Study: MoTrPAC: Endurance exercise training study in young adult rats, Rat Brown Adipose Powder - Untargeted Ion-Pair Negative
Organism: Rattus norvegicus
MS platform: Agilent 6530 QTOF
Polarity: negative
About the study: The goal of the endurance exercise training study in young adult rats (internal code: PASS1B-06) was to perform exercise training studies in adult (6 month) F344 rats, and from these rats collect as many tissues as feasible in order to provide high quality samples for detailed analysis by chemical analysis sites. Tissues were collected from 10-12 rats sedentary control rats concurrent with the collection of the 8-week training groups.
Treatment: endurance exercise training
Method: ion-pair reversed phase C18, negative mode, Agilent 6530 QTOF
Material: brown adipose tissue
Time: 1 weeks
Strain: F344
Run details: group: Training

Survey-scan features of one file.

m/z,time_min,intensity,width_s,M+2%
999.110,1.27,1.1e5,4,-
79.958,1.27,3.8e4,8,-
1006.180,1.27,3.2e4,4,-
1008.178,1.27,1.1e4,4,-
124.008,1.28,4.6e5,8,4
249.022,1.28,2.5e5,6,11
630.121,1.28,1.3e5,4,-
880.150,1.28,8.5e4,4,-
755.135,1.28,8.4e4,4,-
887.213,1.28,2.7e4,4,-
374.036,1.28,1.9e4,5,-
636.176,1.30,1.2e5,4,-
505.106,1.30,1.1e5,4,-
511.161,1.30,9.0e4,5,11
892.259,1.30,5.7e4,4,-
761.190,1.30,3.9e4,4,-
380.092,1.30,3.8e4,4,-
898.314,1.30,3.5e4,3,-
767.244,1.30,2.6e4,3,-
638.177,1.30,2.0e4,3,-
325.125,1.30,1.0e4,10,-
773.299,1.32,4.3e4,4,12
517.216,1.32,3.8e4,5,-
904.369,1.32,3.2e4,4,21
255.077,1.32,2.2e4,5,-
1160.452,1.32,2.1e4,4,-
1166.506,1.32,2.0e4,3,-
642.231,1.32,1.8e4,4,-
1035.438,1.32,1.2e4,3,-
387.163,1.32,1.1e4,6,-
779.356,1.33,2.8e5,5,11
88.041,1.33,1.5e5,5,-
1172.563,1.33,8.7e4,4,19
648.286,1.33,6.1e4,5,11
392.202,1.33,5.1e4,4,-
654.340,1.33,5.1e4,4,-
386.147,1.33,4.8e4,5,-
1178.619,1.33,4.7e4,4,-
785.410,1.33,4.7e4,4,-
367.106,1.33,4.0e4,5,-
261.132,1.33,3.7e4,5,-
523.271,1.33,3.3e4,4,-
910.425,1.33,1.7e4,4,-
310.126,1.33,1.4e4,6,-
916.480,1.33,1.4e4,4,-
366.110,1.33,1.0e4,4,-
130.062,1.35,1.3e5,5,-
595.317,1.35,5.0e4,4,-
851.402,1.35,3.9e4,4,-
857.456,1.35,3.7e4,4,-
464.248,1.35,2.1e4,4,-
726.386,1.35,1.3e4,4,-
988.527,1.35,1.3e4,4,-
333.178,1.35,1.2e4,3,-
228.081,1.38,1.6e4,4,-
125.018,1.38,1.5e4,3,-
255.110,1.40,3.9e4,5,-
173.093,1.40,2.6e4,4,-
313.128,1.40,1.1e4,4,-
140.012,1.42,2.7e4,18,-
116.072,1.43,4.1e4,7,-
242.079,1.43,1.5e4,6,-
78.959,1.43,1.3e4,6,-
980.017,1.63,6.7e5,4,5
1037.930,1.63,1.2e5,4,9
982.991,1.63,6.1e4,4,-
955.971,1.63,2.6e4,4,33
1051.945,1.63,2.4e4,4,9
966.000,1.63,1.8e4,4,-
1062.018,1.63,1.1e4,4,-
1155.977,1.63,1.0e4,3,-
111.020,1.72,1.5e4,10,-
148.044,1.80,2.6e4,8,-
375.134,1.82,1.6e4,8,-
230.046,1.82,1.6e4,9,-
388.036,1.82,1.2e4,10,-
319.077,1.82,1.1e4,7,16
226.083,1.83,2.5e4,11,-
306.033,1.83,1.4e4,10,-
141.017,2.03,2.0e4,29,-
234.976,2.03,1.8e4,39,41
463.012,2.05,1.2e4,18,-
456.996,2.05,1.1e4,15,-
299.006,2.07,1.6e4,21,-
217.003,2.08,3.5e4,23,-
381.009,2.08,1.7e4,18,-
374.994,2.08,1.0e4,20,-
333.143,2.20,2.0e4,8,-
180.067,2.22,4.2e4,8,-
283.164,2.22,1.9e4,7,-
383.125,2.22,1.1e4,8,-
151.026,2.28,2.9e4,14,-
447.172,2.38,1.2e4,11,-
116.929,2.40,7.9e4,18,-
283.164,2.40,5.5e4,7,-
374.157,2.40,3.8e4,7,-
130.087,2.40,3.5e4,9,-
436.242,2.40,2.7e4,7,-
289.184,2.40,2.4e4,8,-
365.168,2.40,1.8e4,9,-
589.319,2.40,1.7e4,6,-
512.226,2.40,1.6e4,9,-
583.300,2.40,1.6e4,6,-
518.245,2.40,1.5e4,8,-
448.195,2.40,1.3e4,7,44
530.199,2.40,1.2e4,7,43
377.122,2.40,1.2e4,9,33
442.261,2.40,1.2e4,6,-
243.062,2.41,3.9e4,13,-
430.223,2.41,2.5e4,7,-
359.150,2.41,2.5e4,9,-
441.153,2.41,1.6e4,11,-
130.944,2.41,1.4e4,19,-
594.229,2.41,1.0e4,9,-
288.077,2.43,1.9e4,23,-
212.090,2.43,1.8e4,13,-
370.080,2.48,1.5e4,25,-
141.017,2.56,1.4e4,19,-
299.006,2.58,1.2e4,18,-
217.003,2.60,2.5e4,21,-
381.009,2.61,1.1e4,17,-
216.854,3.15,1.0e4,100,-
267.074,3.68,1.3e4,7,-
146.046,3.75,3.3e4,11,-
331.046,3.76,1.6e4,9,-
245.971,3.78,1.9e4,7,7
183.971,3.78,1.4e4,6,-
315.081,3.80,3.0e4,10,-
116.929,3.94,2.9e4,14,-
267.073,3.94,1.4e4,9,-
217.003,4.06,1.7e4,26,-
234.976,4.09,1.4e4,29,-
158.939,4.24,1.2e4,27,-
287.049,4.38,1.1e4,6,-
980.017,4.41,4.9e5,4,4
1037.931,4.41,9.8e4,4,9
1051.946,4.41,2.6e4,4,-
1079.941,4.41,2.2e4,4,-
167.021,4.44,1.9e4,9,-
183.016,4.46,1.1e4,9,-
164.072,4.74,1.4e4,7,-
605.036,4.99,1.1e4,10,15
547.121,5.01,3.7e4,10,5
487.100,5.03,2.7e4,10,-
425.081,5.21,1.5e4,8,13
217.003,5.23,1.6e4,58,-
445.053,5.34,5.6e4,8,-
291.989,5.36,1.4e4,70,-
333.059,5.41,2.3e4,5,-
547.083,5.57,1.3e4,4,-
372.963,5.57,1.2e4,5,-
273.038,5.59,4.5e4,6,-
560.178,5.61,1.1e4,9,-
158.939,5.64,1.7e4,76,-
173.009,5.71,2.5e4,6,-
134.047,5.74,1.1e5,5,-
326.111,5.74,6.4e4,6,-
440.106,5.74,4.5e4,5,7
266.089,5.74,3.5e4,5,-
439.043,5.74,3.4e4,6,-
116.929,5.74,2.8e4,11,-
586.097,5.74,2.3e4,5,-
511.028,5.74,2.2e4,5,-
533.186,5.74,1.6e4,5,-
382.030,5.76,1.9e4,7,43
130.944,5.76,1.2e4,38,-
302.066,5.77,1.2e4,6,31
59.015,5.87,2.2e4,5,-
310.203,5.87,1.9e4,5,-
465.969,5.92,1.6e4,4,-
209.031,5.92,1.3e4,7,-
245.043,5.94,5.5e4,4,-
191.020,5.94,3.8e4,7,-
443.812,5.94,1.6e4,4,-
147.030,5.94,1.5e4,6,-
582.068,5.94,1.3e4,5,-
129.020,5.94,1.1e4,7,-
176.937,5.96,5.5e4,6,-
639.765,5.96,3.6e4,4,7
541.789,5.96,2.2e4,4,-
298.024,5.96,1.7e4,6,-
888.631,5.96,1.1e4,4,-
194.947,5.97,1.2e5,6,-
96.970,5.97,9.6e4,6,-
292.924,5.97,4.9e4,6,-
78.960,5.97,2.9e4,6,-
390.901,5.97,2.6e4,7,-
488.878,5.97,1.4e4,5,-
624.802,5.99,1.8e4,8,-
412.883,6.01,2.4e4,8,-
314.906,6.01,2.3e4,9,-
526.825,6.01,1.7e4,9,-
630.819,6.02,1.4e4,7,-
532.841,6.04,1.5e4,7,-
744.761,6.04,1.4e4,7,-
134.895,6.06,1.7e5,15,-
136.892,6.06,6.3e4,14,-
135.895,6.06,2.4e4,15,-
955.972,6.14,1.1e4,19,-
779.082,6.27,1.1e5,5,8
